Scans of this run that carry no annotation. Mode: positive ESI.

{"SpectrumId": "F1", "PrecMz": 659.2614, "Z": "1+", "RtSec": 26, "ions": {"143.0315": 76, "164.9203": 8, "182.0167": 6, "196.0941": 71, "218.0765": 9, "222.0442": 24, "246.0732": 100, "276.0529": 7, "316.1374": 48, "333.1485": 9, "366.1171": 81, "498.1909": 7, "593.3049": 7}}

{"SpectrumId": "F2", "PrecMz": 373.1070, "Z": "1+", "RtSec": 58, "ions": {"56.9652": 5, "135.0765": 1, "174.0227": 6, "175.0341": 1, "192.0332": 10, "210.0441": 1, "215.0491": 7, "217.0648": 17, "220.9077": 2, "233.0601": 1, "233.9611": 4, "235.0757": 9, "238.9156": 2, "243.0440": 6, "251.9708": 1, "261.0544": 100, "262.0581": 5, "279.0647": 38, "280.0665": 2, "345.0076": 2, "363.0181": 7, "373.1089": 2}}

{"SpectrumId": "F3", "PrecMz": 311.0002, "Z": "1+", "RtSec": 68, "ions": {"56.9653": 8, "124.8776": 1, "132.0448": 2, "178.0174": 21, "180.0336": 21, "194.9953": 2, "196.0282": 25, "198.0445": 19, "206.0128": 20, "208.0283": 9, "224.0230": 100, "225.0269": 3, "242.0340": 22, "251.9620": 2, "269.9734": 6, "287.9844": 97, "288.9874": 3, "305.9949": 40, "310.9998": 3}}

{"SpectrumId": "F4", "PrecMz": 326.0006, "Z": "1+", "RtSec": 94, "ions": {"73.9645": 3, "133.9973": 2, "134.0474": 5, "205.0169": 16, "223.0278": 100, "241.0382": 47, "247.1193": 35, "256.8956": 5, "274.9067": 6, "298.9356": 5, "302.9841": 51, "320.9953": 25}}

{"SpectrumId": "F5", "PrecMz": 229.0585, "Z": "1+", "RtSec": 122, "ions": {"70.0657": 4, "84.9601": 4, "95.0490": 18, "127.0864": 4, "162.0552": 15, "163.9404": 4, "181.9501": 5, "229.0589": 100}}

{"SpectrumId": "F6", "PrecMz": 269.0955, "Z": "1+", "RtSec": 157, "ions": {"53.0411": 4, "56.9654": 4, "84.9599": 8, "90.9395": 5, "195.0332": 12, "211.0349": 6, "213.0437": 10, "223.0280": 22, "224.0377": 100, "225.0419": 9, "229.0454": 31, "241.0383": 42, "247.0558": 6, "251.0228": 28, "253.0409": 8, "256.1736": 5, "259.0482": 54}}

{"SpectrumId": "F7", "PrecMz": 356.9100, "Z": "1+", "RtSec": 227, "ions": {"90.9767": 100, "220.9345": 48, "288.9223": 15, "310.9074": 3}}

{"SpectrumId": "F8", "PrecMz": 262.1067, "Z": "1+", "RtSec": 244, "ions": {"57.9966": 3, "90.9767": 100, "92.9093": 3, "111.0443": 3, "193.9265": 3, "195.0576": 3, "244.0973": 34, "262.1076": 60}}

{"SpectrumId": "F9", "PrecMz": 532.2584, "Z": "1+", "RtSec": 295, "ions": {"427.2179": 1, "445.2249": 27, "446.2283": 4, "463.2367": 100, "464.2400": 13, "481.2482": 1, "486.2512": 2}}

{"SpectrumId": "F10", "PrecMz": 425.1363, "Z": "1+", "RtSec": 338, "ions": {"76.8753": 2, "86.0964": 3, "90.9766": 100, "99.0537": 3, "105.9221": 2, "124.9374": 33, "142.9478": 22, "220.9346": 73, "248.1084": 2, "257.2187": 3, "261.1498": 3, "288.9212": 34, "357.2030": 4, "425.1343": 11}}

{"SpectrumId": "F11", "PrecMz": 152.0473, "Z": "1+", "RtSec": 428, "ions": {"58.0656": 18, "59.0735": 28, "78.9991": 4, "87.0040": 7, "88.0044": 61, "88.0231": 11, "89.0020": 7, "97.0096": 43, "98.0073": 6, "100.0145": 12, "100.0244": 6, "105.0036": 4, "106.0150": 4, "111.0203": 12, "111.9685": 2, "115.9642": 10, "128.0196": 14, "129.0204": 4, "129.9788": 2, "133.9745": 8, "138.9804": 8, "152.0474": 100}}

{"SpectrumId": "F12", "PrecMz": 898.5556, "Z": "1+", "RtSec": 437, "ions": {"57.0704": 2, "67.0547": 3, "69.0703": 2, "71.0732": 4, "71.0857": 3, "86.0965": 57, "91.9297": 3, "93.0699": 4, "97.1321": 2, "109.1011": 2, "121.1015": 3, "123.1163": 2, "143.9220": 3, "146.1049": 3, "146.9819": 100, "184.0734": 23, "241.8150": 3, "246.1254": 3, "647.4980": 17, "704.2111": 3, "771.5001": 3, "830.5559": 4}}

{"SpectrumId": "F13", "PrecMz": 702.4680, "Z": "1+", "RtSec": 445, "ions": {"60.0812": 3, "69.0702": 1, "81.0702": 1, "86.0965": 25, "89.0597": 3, "95.0856": 1, "124.9996": 5, "146.9818": 20, "149.1326": 1, "184.0734": 100, "185.0769": 5, "519.4028": 18, "520.4050": 4, "643.3976": 6, "702.4679": 3}}

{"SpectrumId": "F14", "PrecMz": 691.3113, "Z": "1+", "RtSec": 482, "ions": {"86.0966": 14, "87.1001": 4, "125.8917": 3, "181.0263": 6, "184.0734": 100, "185.0767": 18, "187.0562": 3, "221.8362": 3, "265.0739": 3, "476.1645": 3, "691.3126": 60}}

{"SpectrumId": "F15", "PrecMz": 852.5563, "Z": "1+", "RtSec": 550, "ions": {"86.0966": 19, "124.9997": 4, "146.9815": 14, "166.9351": 2, "184.0734": 100, "378.3353": 2, "432.3659": 2, "452.5327": 2, "529.6831": 2, "532.9700": 2, "623.0462": 3}}
